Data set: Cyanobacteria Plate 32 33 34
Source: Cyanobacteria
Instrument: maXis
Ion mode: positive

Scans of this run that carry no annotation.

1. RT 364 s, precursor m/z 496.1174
109.0665 53
122.9757 89
124.9733 79
129.0484 999
130.0517 60
131.0444 71
131.0855 153
139.0318 61
159.0805 263
160.0874 73
167.0622 484
168.0661 42
169.0587 216
195.0567 390
196.0600 65
197.0549 115
203.0387 188
205.0370 152
231.0343 64
233.0310 46
267.0107 246
268.0120 66
269.0076 340
270.0121 57
271.0049 93
338.0836 70
340.0809 104
366.0791 485
367.0796 113
368.0771 616
369.0798 129
370.0741 143
371.0748 47

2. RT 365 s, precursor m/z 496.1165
122.9754 101
124.9723 49
129.0477 999
130.0507 56
131.0443 44
131.0848 181
139.0303 42
159.0798 120
160.0882 47
167.0623 416
168.0645 56
169.0598 109
195.0571 352
197.0533 99
198.0592 44
203.0381 119
204.0446 44
205.0360 98
231.0302 75
233.0299 55
267.0107 291
268.0150 67
269.0080 440
270.0051 71
271.0054 109
338.0853 64
340.0777 132
366.0783 282
367.0819 113
368.0769 429
369.0773 96
370.0704 151

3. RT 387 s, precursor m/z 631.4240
207.0962 85
319.2241 999
320.2268 175
335.1933 76
337.1029 171
337.2352 122
338.1029 97
353.2003 85
371.2189 75
631.4266 78

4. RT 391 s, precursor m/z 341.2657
341.2086 151
341.2667 999

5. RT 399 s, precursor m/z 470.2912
190.1207 43
248.1618 245
283.1658 44
374.3034 999
374.3553 42
375.3059 305
376.3069 84
439.3673 55
451.3595 78
452.3728 45
467.5370 58
468.3954 57
470.2884 488

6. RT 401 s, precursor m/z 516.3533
121.0659 40
133.0840 65
147.0783 56
159.1189 64
165.0903 130
166.0885 36
177.1117 66
190.1204 36
205.1057 54
209.1186 80
233.1915 83
270.3186 37
277.2136 107
321.2449 52
359.2075 216
360.2084 74
362.2044 41
387.2017 88
471.3297 329
472.3340 95
501.3891 50
513.3525 41
516.3528 999

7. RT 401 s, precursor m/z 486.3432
121.0663 170
147.0818 54
165.0902 257
271.1542 678
272.1563 143
383.2778 145
384.2776 56
467.3984 55
483.3429 63
484.4002 60
486.3432 999

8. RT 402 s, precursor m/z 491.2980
105.0690 35
147.0442 112
147.0775 40
148.1136 35
199.1086 50
327.2187 31
342.2726 53
419.2016 31
473.3558 57
491.2986 999

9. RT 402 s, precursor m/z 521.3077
175.1311 46
270.3177 107
271.1578 70
288.1107 50
421.2745 46
519.4021 86
521.3082 999

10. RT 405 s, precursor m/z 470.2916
121.0662 92
133.0837 82
149.0976 60
209.1136 80
234.1831 130
248.1645 51
315.1802 153
316.1813 70
374.3036 999
375.3038 298
427.3075 84
470.2909 352

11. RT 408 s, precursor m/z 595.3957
190.1229 32
319.2235 748
320.2272 87
321.2338 44
346.2691 59
513.3535 51
592.4606 34
593.3929 48
595.3951 999

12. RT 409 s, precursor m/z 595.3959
105.0728 46
109.0992 52
151.0431 43
298.2595 49
319.2256 968
319.2732 80
320.2293 267
321.2268 52
513.3489 71
513.8099 46
595.3961 999
